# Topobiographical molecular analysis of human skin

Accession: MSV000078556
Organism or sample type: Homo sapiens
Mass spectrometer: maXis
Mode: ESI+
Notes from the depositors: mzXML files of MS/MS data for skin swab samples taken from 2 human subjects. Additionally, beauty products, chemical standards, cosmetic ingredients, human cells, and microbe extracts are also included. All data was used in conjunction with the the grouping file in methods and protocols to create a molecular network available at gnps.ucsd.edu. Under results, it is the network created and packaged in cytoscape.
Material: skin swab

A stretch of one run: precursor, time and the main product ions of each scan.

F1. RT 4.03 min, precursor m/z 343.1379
{"mz": [163.074, 105.031, 164.078, 309.202, 310.205, 205.115, 106.034, 223.129, 341.186],
 "i": [100, 45, 18, 10, 6, 6, 5, 5, 4]}

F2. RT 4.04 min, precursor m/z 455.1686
{"mz": [261.106, 452.261, 295.121, 258.092, 262.117, 337.125, 453.201, 106.037, 433.174, 187.043],
 "i": [100, 25, 23, 19, 17, 16, 16, 15, 15, 14]}

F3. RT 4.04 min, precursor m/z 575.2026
{"mz": [337.101, 261.108, 338.105, 262.111],
 "i": [100, 33, 15, 4]}

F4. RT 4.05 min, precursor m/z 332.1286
{"mz": [149.058, 105.031, 236.082, 150.063, 245.089, 184.075, 180.110, 112.966, 155.057, 125.094],
 "i": [100, 48, 19, 19, 13, 8, 8, 8, 8, 7]}

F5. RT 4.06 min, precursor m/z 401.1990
{"mz": [399.308, 213.111, 227.123, 383.205, 163.076, 384.205, 282.138, 290.180, 125.095, 367.197],
 "i": [100, 67, 55, 52, 51, 42, 36, 34, 30, 30]}

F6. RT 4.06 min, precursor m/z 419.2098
{"mz": [401.215, 227.126, 213.110, 231.120, 383.204, 245.134, 402.215, 417.186, 217.142, 387.232],
 "i": [100, 66, 65, 49, 48, 44, 28, 16, 15, 15]}

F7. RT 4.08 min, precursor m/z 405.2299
{"mz": [387.235, 245.136, 369.226, 217.140, 189.110, 388.235, 227.126, 389.242, 228.130, 246.137],
 "i": [100, 64, 32, 27, 25, 21, 18, 15, 13, 11]}

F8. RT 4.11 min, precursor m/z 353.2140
{"mz": [351.207, 177.166, 178.093, 273.108, 127.070, 197.016, 343.101, 116.055, 209.121, 99.082],
 "i": [100, 31, 31, 31, 30, 30, 28, 26, 26, 25]}

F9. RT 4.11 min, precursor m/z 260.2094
{"mz": [199.168, 217.082, 200.169, 235.997, 207.136, 155.136, 88.074, 106.088, 167.101, 165.087],
 "i": [100, 32, 29, 16, 14, 12, 12, 12, 12, 11]}

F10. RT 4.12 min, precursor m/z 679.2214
{"mz": [365.133, 337.101, 366.137, 338.111, 353.227, 367.139, 179.002, 347.212, 676.736, 324.709],
 "i": [100, 38, 32, 13, 10, 7, 7, 5, 4, 4]}

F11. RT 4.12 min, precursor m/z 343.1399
{"mz": [163.073, 105.032, 164.077],
 "i": [100, 50, 17]}

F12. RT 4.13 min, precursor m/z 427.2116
{"mz": [425.248, 425.215, 425.284, 310.113, 334.160, 209.109, 264.077, 220.939, 269.063, 272.101],
 "i": [100, 61, 59, 44, 42, 41, 41, 39, 39, 39]}

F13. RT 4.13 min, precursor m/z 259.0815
{"mz": [199.168, 164.078, 109.101, 164.982, 120.014, 229.080, 106.083, 131.038, 107.083, 150.101],
 "i": [100, 75, 44, 44, 40, 40, 37, 37, 35, 35]}

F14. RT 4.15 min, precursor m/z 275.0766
{"mz": [273.166, 217.080, 151.114, 257.251, 97.023, 178.046, 190.999, 273.066, 231.176, 258.252],
 "i": [100, 82, 70, 53, 47, 47, 47, 46, 44, 44]}

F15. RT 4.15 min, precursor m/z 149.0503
{"mz": [105.032, 106.037],
 "i": [100, 14]}

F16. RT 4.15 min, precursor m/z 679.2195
{"mz": [365.133, 337.103, 366.135, 338.108, 367.139, 339.113, 442.246, 437.093, 597.679, 298.162],
 "i": [100, 69, 19, 9, 8, 5, 5, 4, 4, 4]}

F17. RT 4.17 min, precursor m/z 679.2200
{"mz": [365.134, 337.102, 366.137, 338.108, 339.106, 337.189, 423.714],
 "i": [100, 55, 26, 10, 6, 4, 4]}

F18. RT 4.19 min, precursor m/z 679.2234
{"mz": [365.132, 337.102, 366.136, 338.107, 153.092],
 "i": [100, 50, 36, 12, 5]}

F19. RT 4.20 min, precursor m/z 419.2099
{"mz": [201.110, 401.214, 273.168, 402.215, 202.113, 111.042, 274.166, 101.058, 291.178, 129.053],
 "i": [100, 73, 40, 17, 14, 10, 9, 7, 5, 5]}

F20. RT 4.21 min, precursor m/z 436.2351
{"mz": [401.215, 201.110, 273.167, 377.153, 402.218, 202.113, 111.042, 101.057, 274.170, 403.216],
 "i": [100, 94, 42, 32, 22, 15, 14, 14, 10, 10]}

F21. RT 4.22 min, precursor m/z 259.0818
{"mz": [236.093, 245.068, 117.088, 149.094, 170.005, 219.216, 106.036, 125.097, 194.080, 223.166],
 "i": [100, 47, 44, 44, 44, 44, 40, 40, 40, 40]}

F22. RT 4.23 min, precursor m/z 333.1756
{"mz": [149.058, 115.074, 105.033, 201.109, 150.060, 315.178, 106.035, 129.055, 116.077, 183.098],
 "i": [100, 46, 25, 16, 13, 9, 7, 7, 6, 6]}

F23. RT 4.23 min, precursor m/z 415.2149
{"mz": [227.127, 397.224, 171.100, 125.095, 189.113, 107.085, 261.108, 413.257, 340.114, 153.086],
 "i": [100, 78, 72, 63, 48, 37, 35, 29, 24, 23]}

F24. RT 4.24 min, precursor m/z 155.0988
{"mz": [109.100, 137.095, 110.102, 99.043, 138.098, 95.084, 95.046, 119.082],
 "i": [100, 28, 11, 7, 6, 6, 4, 4]}

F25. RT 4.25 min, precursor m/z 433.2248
{"mz": [245.138, 415.230, 227.127, 416.235, 397.217, 297.065, 431.209, 125.093, 131.085, 338.660],
 "i": [100, 49, 34, 19, 18, 12, 12, 11, 10, 10]}

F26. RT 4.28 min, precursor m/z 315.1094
{"mz": [149.058, 105.032, 177.088, 313.159, 150.059, 106.034, 158.114, 119.086, 266.171, 139.110],
 "i": [100, 45, 28, 21, 20, 9, 7, 6, 6, 6]}

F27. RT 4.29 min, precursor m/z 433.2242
{"mz": [415.231, 227.126, 245.135, 397.219, 416.233, 228.129, 398.224, 246.139, 125.093, 189.111],
 "i": [100, 76, 57, 27, 22, 9, 6, 6, 6, 5]}

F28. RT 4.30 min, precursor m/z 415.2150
{"mz": [227.128, 171.100, 397.222, 189.109, 125.094, 261.112, 217.077, 235.124, 398.215, 228.127],
 "i": [100, 76, 52, 39, 31, 22, 21, 20, 18, 14]}

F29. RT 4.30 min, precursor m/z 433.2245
{"mz": [415.229, 227.126, 245.136, 416.233, 397.219, 171.100, 228.129, 246.136, 398.221, 135.077],
 "i": [100, 91, 75, 33, 32, 12, 10, 9, 7, 6]}

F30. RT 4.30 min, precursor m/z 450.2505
{"mz": [415.230, 227.127, 397.219, 245.136, 416.233, 125.093, 228.131, 246.139, 230.985, 109.066],
 "i": [100, 83, 37, 36, 27, 12, 11, 9, 8, 8]}

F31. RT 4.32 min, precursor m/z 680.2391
{"mz": [365.132, 337.101, 366.138, 338.107, 367.136, 678.399, 129.070],
 "i": [100, 51, 20, 12, 8, 5, 5]}

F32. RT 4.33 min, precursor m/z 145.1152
{"mz": [103.073, 117.089, 127.111, 109.099, 115.073, 110.100, 107.047, 104.078, 119.080, 120.023],
 "i": [100, 46, 33, 33, 32, 15, 11, 10, 9, 8]}

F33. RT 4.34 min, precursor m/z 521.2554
{"mz": [395.174, 377.155, 179.000, 507.492, 197.004, 519.333, 285.283, 365.136, 237.100, 160.988],
 "i": [100, 31, 29, 20, 17, 17, 17, 15, 12, 12]}

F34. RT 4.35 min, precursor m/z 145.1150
{"mz": [117.089, 103.073, 115.038, 131.959, 109.099, 102.010, 105.028, 115.070, 118.090, 127.111],
 "i": [100, 47, 19, 19, 17, 17, 15, 15, 15, 15]}

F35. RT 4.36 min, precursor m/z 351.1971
{"mz": [349.196, 349.157, 158.159, 197.128, 245.072, 105.071, 151.092, 315.263, 217.108, 333.179],
 "i": [100, 80, 55, 55, 55, 52, 52, 52, 50, 50]}

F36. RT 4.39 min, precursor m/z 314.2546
{"mz": [149.058, 105.033, 177.090, 150.062, 189.107, 278.244, 243.125, 295.217, 251.305, 183.100],
 "i": [100, 48, 20, 17, 10, 7, 6, 6, 6, 6]}

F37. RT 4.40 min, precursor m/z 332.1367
{"mz": [149.058, 105.032, 150.061, 106.039, 200.137, 211.103, 143.092, 259.200, 147.127, 171.103],
 "i": [100, 27, 13, 6, 5, 5, 5, 5, 5, 5]}

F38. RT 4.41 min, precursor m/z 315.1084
{"mz": [149.057, 177.088, 105.032, 313.158, 150.060, 179.111, 178.094, 209.029, 272.260, 277.229],
 "i": [100, 36, 20, 16, 6, 5, 5, 5, 5, 4]}

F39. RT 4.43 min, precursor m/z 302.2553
{"mz": [266.245, 267.249, 236.234, 284.257, 113.057, 254.243, 183.170, 249.219, 264.228, 137.064],
 "i": [100, 21, 10, 8, 6, 6, 5, 5, 5, 4]}

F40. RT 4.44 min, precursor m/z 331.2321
{"mz": [149.058, 105.033, 277.172, 288.246, 150.059, 295.221, 261.116, 195.137, 293.212, 157.121],
 "i": [100, 45, 9, 8, 7, 6, 6, 6, 5, 5]}

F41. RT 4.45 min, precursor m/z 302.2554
{"mz": [266.246, 267.248, 236.234, 284.254, 264.227, 183.169, 200.199],
 "i": [100, 23, 13, 13, 5, 5, 4]}

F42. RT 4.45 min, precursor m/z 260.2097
{"mz": [106.084, 199.165, 200.169, 209.149, 217.071, 242.106, 202.880, 210.982, 125.141, 139.040],
 "i": [100, 55, 23, 17, 17, 17, 16, 15, 14, 14]}

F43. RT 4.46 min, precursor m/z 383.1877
{"mz": [143.107, 381.269, 347.207, 97.101, 381.131, 381.198, 299.148, 133.103, 177.092, 265.092],
 "i": [100, 95, 90, 79, 79, 76, 71, 64, 62, 60]}

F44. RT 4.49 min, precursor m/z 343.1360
{"mz": [163.074, 105.032, 226.213, 106.035, 164.077],
 "i": [100, 29, 11, 6, 5]}

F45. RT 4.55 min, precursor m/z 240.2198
{"mz": [163.074, 105.032, 139.110, 164.079, 218.105, 117.092, 123.076, 210.125, 183.167, 162.096],
 "i": [100, 40, 18, 16, 16, 15, 14, 13, 13, 12]}

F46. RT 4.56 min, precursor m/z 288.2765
{"mz": [286.288, 241.230, 240.228, 113.059, 237.097, 201.110, 149.126, 238.120, 111.039, 191.117],
 "i": [100, 46, 29, 24, 20, 16, 15, 15, 15, 15]}

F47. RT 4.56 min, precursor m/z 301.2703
{"mz": [240.230, 241.236, 177.089, 105.032, 113.056],
 "i": [100, 16, 8, 5, 4]}

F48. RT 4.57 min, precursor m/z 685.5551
{"mz": [240.230, 343.292, 241.236, 344.299, 345.297, 365.280, 183.172, 491.260, 212.130, 585.530],
 "i": [100, 71, 20, 15, 10, 7, 5, 4, 4, 4]}

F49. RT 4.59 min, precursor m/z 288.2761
{"mz": [272.255, 254.245, 106.085, 241.230, 286.293, 201.117, 100.076, 129.056, 236.237, 255.252],
 "i": [100, 89, 63, 46, 44, 38, 34, 33, 30, 21]}

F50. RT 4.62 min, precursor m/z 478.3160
{"mz": [316.279, 317.288, 460.327, 121.097, 423.239, 362.662, 123.043, 204.085, 241.129, 259.173],
 "i": [100, 29, 29, 25, 19, 18, 14, 14, 14, 14]}

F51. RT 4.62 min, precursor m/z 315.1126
{"mz": [149.058, 105.032, 177.088, 313.157, 150.059, 106.035, 291.037, 121.067, 217.005, 256.217],
 "i": [100, 48, 34, 16, 10, 7, 7, 6, 6, 6]}

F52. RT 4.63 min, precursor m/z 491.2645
{"mz": [273.168, 401.215, 473.273, 201.110, 402.218, 274.171, 111.043, 474.276, 101.058],
 "i": [100, 69, 37, 18, 14, 13, 12, 7, 6]}

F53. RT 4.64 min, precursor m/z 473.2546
{"mz": [401.215, 201.110, 402.218, 111.042, 255.157, 101.058, 273.166, 202.114, 129.052, 183.099],
 "i": [100, 49, 26, 24, 19, 18, 17, 12, 10, 8]}

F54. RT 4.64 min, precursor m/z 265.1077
{"mz": [229.089, 185.011, 257.066, 203.018, 166.998, 147.029, 221.031, 202.065, 263.120, 165.044],
 "i": [100, 82, 55, 42, 27, 24, 21, 17, 16, 15]}

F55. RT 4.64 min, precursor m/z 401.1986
{"mz": [201.110, 183.096, 399.241, 111.044, 129.054, 202.115, 273.166, 399.302, 227.126, 105.033],
 "i": [100, 41, 34, 28, 24, 22, 19, 18, 14, 13]}

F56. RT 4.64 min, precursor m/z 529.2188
{"mz": [203.025, 275.078, 527.286, 368.058, 527.324, 159.116, 187.027, 284.146, 113.059, 119.088],
 "i": [100, 81, 69, 54, 54, 52, 50, 50, 48, 48]}

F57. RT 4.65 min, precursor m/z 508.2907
{"mz": [273.168, 473.273, 401.214, 474.275, 111.042, 201.109, 402.218, 274.171, 101.058, 491.282],
 "i": [100, 94, 74, 21, 19, 17, 15, 14, 10, 9]}

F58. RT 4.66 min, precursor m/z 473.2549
{"mz": [401.214, 201.110, 111.042, 255.156, 402.217, 101.058, 129.054, 273.166, 183.099, 165.091],
 "i": [100, 49, 23, 19, 18, 12, 12, 11, 10, 9]}

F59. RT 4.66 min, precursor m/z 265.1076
{"mz": [229.088, 247.127, 203.017, 129.021, 185.010, 263.119, 129.052, 257.066, 188.073, 165.038],
 "i": [100, 53, 46, 45, 45, 44, 40, 36, 32, 31]}

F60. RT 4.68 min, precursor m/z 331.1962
{"mz": [149.058, 105.033, 171.098, 189.112, 316.278, 150.063, 279.193, 153.088, 313.203, 125.098],
 "i": [100, 24, 17, 13, 12, 10, 10, 10, 8, 6]}

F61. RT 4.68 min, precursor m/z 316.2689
{"mz": [149.057, 105.032, 177.087, 150.062, 280.261, 251.198, 283.148, 279.190, 268.264, 106.032],
 "i": [100, 35, 22, 16, 11, 9, 8, 8, 7, 6]}

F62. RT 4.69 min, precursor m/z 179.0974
{"mz": [123.041, 161.094, 105.031, 118.077, 177.088, 117.071, 150.064, 114.968, 159.006, 124.041],
 "i": [100, 87, 79, 62, 49, 23, 23, 22, 22, 21]}

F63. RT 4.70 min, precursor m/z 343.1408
{"mz": [163.073, 105.033, 240.231, 341.192, 164.077, 106.034, 179.098, 289.179],
 "i": [100, 35, 7, 7, 6, 5, 4, 4]}

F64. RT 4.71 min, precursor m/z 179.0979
{"mz": [123.041, 161.095, 177.088, 105.031, 117.070, 91.052, 118.076, 103.054, 106.037, 146.069],
 "i": [100, 55, 50, 27, 23, 21, 20, 19, 18, 18]}

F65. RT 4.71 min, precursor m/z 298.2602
{"mz": [280.260, 257.245, 177.088, 105.033, 281.261, 282.264, 247.159, 275.268, 151.065, 217.048],
 "i": [100, 35, 30, 20, 20, 19, 15, 14, 12, 11]}

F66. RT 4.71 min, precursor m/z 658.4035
{"mz": [316.281, 280.259, 298.270, 317.286, 250.251, 365.135, 337.104, 244.268, 177.110, 560.213],
 "i": [100, 42, 42, 42, 20, 15, 13, 12, 11, 11]}

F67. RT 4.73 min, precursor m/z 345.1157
{"mz": [163.073, 105.032, 164.076, 292.194, 106.035, 307.205, 225.030],
 "i": [100, 70, 18, 6, 5, 5, 4]}

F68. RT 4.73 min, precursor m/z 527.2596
{"mz": [365.138, 261.101, 380.183, 233.079, 507.341, 471.345, 241.143, 511.276, 107.084, 363.131],
 "i": [100, 84, 67, 65, 55, 53, 51, 51, 44, 44]}

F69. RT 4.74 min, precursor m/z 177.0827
{"mz": [105.032, 123.042, 106.036, 124.043],
 "i": [100, 27, 7, 5]}

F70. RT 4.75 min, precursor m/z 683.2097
{"mz": [365.134, 345.128, 379.105, 361.104, 197.010, 177.088, 239.057, 380.109, 346.133, 337.103],
 "i": [100, 92, 36, 33, 22, 19, 19, 18, 17, 17]}

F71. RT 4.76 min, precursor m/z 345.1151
{"mz": [163.074, 105.031, 177.088, 164.076, 240.226, 254.241],
 "i": [100, 39, 9, 9, 6, 5]}

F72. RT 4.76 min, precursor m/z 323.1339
{"mz": [177.089, 105.032, 178.093, 201.111, 179.098, 321.247, 123.043, 321.110, 125.094, 285.280],
 "i": [100, 45, 27, 20, 10, 10, 9, 8, 8, 7]}

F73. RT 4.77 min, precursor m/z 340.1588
{"mz": [177.090, 163.073, 105.032, 338.103, 178.094, 338.336, 240.228, 201.111, 106.037, 195.099],
 "i": [100, 68, 45, 41, 12, 10, 9, 8, 6, 6]}

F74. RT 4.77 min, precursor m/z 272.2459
{"mz": [254.244, 236.238, 255.248, 224.234, 225.239, 105.036, 100.074, 194.108, 260.098, 160.073],
 "i": [100, 18, 17, 17, 10, 8, 7, 7, 7, 6]}

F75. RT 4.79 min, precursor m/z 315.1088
{"mz": [149.058, 177.089, 105.033, 150.062, 313.158, 141.125, 277.171, 229.893, 171.132, 230.108],
 "i": [100, 25, 23, 22, 9, 8, 7, 5, 4, 4]}

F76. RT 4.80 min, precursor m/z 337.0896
{"mz": [335.217, 317.208, 299.193, 281.189, 128.060, 316.062, 228.160, 194.113, 208.055, 147.080],
 "i": [100, 44, 39, 19, 18, 15, 12, 11, 11, 11]}

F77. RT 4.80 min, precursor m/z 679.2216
{"mz": [365.134, 337.101, 366.138, 338.103, 335.216, 367.138, 339.108, 313.156],
 "i": [100, 50, 29, 17, 7, 6, 4, 4]}

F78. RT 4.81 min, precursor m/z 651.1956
{"mz": [337.102, 338.102, 365.134, 335.221, 649.356, 201.168, 366.140, 344.218, 354.182, 288.284],
 "i": [100, 42, 29, 15, 7, 7, 7, 6, 6, 6]}

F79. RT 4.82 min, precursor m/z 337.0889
{"mz": [335.216, 334.296, 177.087, 335.293, 317.202, 178.998, 243.116, 313.195, 202.105, 237.176],
 "i": [100, 16, 14, 13, 10, 8, 8, 8, 8, 8]}

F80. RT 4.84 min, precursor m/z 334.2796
{"mz": [149.058, 316.283, 105.033, 317.288, 150.063, 332.314, 127.110, 189.108, 208.173, 114.061],
 "i": [100, 61, 38, 18, 12, 7, 7, 6, 5, 5]}

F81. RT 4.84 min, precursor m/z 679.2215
{"mz": [365.134, 337.102, 366.137, 338.106, 334.293],
 "i": [100, 45, 18, 10, 6]}

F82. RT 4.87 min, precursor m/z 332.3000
{"mz": [149.058, 105.031, 270.277, 150.057, 155.105, 139.012, 291.102, 179.100],
 "i": [100, 28, 10, 9, 7, 5, 4, 4]}

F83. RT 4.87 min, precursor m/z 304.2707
{"mz": [286.271, 268.260, 256.260, 287.276, 238.250, 122.079, 257.265, 269.267, 283.022, 298.197],
 "i": [100, 60, 34, 19, 10, 9, 9, 8, 8, 8]}

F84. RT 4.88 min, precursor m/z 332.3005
{"mz": [149.058, 105.032, 150.060, 294.278, 261.223, 106.062, 232.081, 114.095, 234.096, 270.199],
 "i": [100, 43, 15, 8, 8, 6, 6, 5, 5, 5]}

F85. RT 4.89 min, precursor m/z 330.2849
{"mz": [149.058, 294.277, 105.032, 150.061, 98.981, 295.278, 279.227],
 "i": [100, 21, 10, 6, 6, 5, 4]}

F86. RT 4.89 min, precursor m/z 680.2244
{"mz": [365.134, 337.102, 366.135, 338.110, 367.135, 335.213, 229.082],
 "i": [100, 60, 44, 8, 8, 5, 4]}

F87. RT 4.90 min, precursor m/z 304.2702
{"mz": [113.061, 213.116, 251.088, 286.273, 118.086, 167.111, 114.089, 122.086, 211.101, 274.082],
 "i": [100, 90, 77, 77, 67, 64, 62, 62, 62, 59]}

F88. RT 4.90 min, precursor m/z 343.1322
{"mz": [163.074, 105.032, 164.077, 165.079, 185.172],
 "i": [100, 43, 14, 5, 4]}

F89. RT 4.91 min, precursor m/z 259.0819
{"mz": [257.244, 254.080, 105.032, 222.116, 243.150, 177.091, 171.129, 257.202, 95.049, 119.071],
 "i": [100, 39, 38, 38, 38, 36, 34, 34, 33, 33]}

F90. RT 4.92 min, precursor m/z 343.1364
{"mz": [163.074, 105.032, 164.076, 106.033, 239.093],
 "i": [100, 45, 24, 5, 4]}

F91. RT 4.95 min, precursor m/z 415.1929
{"mz": [119.084, 135.080, 107.086, 133.062, 120.088, 129.053, 341.185, 219.099, 147.117, 344.089],
 "i": [100, 26, 14, 10, 9, 8, 7, 6, 6, 6]}

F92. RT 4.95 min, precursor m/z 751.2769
{"mz": [437.192, 438.196, 439.198, 221.137, 111.070, 337.104, 613.285, 433.263, 373.211, 338.099],
 "i": [100, 32, 13, 12, 12, 11, 11, 11, 10, 9]}

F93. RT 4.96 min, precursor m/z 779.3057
{"mz": [437.190, 438.195, 365.127, 515.832, 141.066, 181.080, 231.152, 561.310, 350.208, 613.679],
 "i": [100, 34, 27, 10, 9, 9, 9, 9, 9, 9]}

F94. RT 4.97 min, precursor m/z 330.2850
{"mz": [149.058, 294.277, 295.280, 264.263, 312.288, 150.059, 105.031, 211.201, 277.252, 296.282],
 "i": [100, 94, 22, 18, 15, 10, 8, 6, 4, 4]}

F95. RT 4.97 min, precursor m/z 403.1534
{"mz": [201.110, 401.214, 286.202, 365.129, 105.032, 163.075, 287.204, 250.112, 297.216, 111.042],
 "i": [100, 71, 57, 48, 39, 38, 38, 36, 35, 32]}

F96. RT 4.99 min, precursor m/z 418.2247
{"mz": [401.215, 201.108, 329.160, 402.213, 111.043, 129.052, 202.118, 101.058, 149.021, 147.066],
 "i": [100, 72, 30, 30, 20, 17, 15, 14, 13, 11]}

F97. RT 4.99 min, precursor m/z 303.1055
{"mz": [229.104, 219.093, 113.057, 294.047, 179.013, 181.080, 189.105, 223.057, 267.155, 105.031],
 "i": [100, 90, 87, 77, 74, 74, 74, 71, 71, 68]}

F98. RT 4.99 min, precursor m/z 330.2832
{"mz": [149.059, 105.033, 150.060, 295.279, 106.034, 107.069, 308.121, 135.119, 209.124, 257.097],
 "i": [100, 26, 9, 9, 8, 7, 7, 6, 6, 6]}

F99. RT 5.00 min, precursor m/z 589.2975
{"mz": [401.213, 415.229, 553.298, 571.306, 227.125, 383.204, 397.220, 402.217, 554.304, 213.111],
 "i": [100, 73, 64, 55, 53, 52, 35, 34, 28, 22]}

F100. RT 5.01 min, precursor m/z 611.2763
{"mz": [197.075, 267.155, 269.092, 337.220, 193.090, 215.074, 445.245, 291.075, 372.243, 573.308],
 "i": [100, 95, 88, 71, 66, 61, 61, 59, 59, 59]}
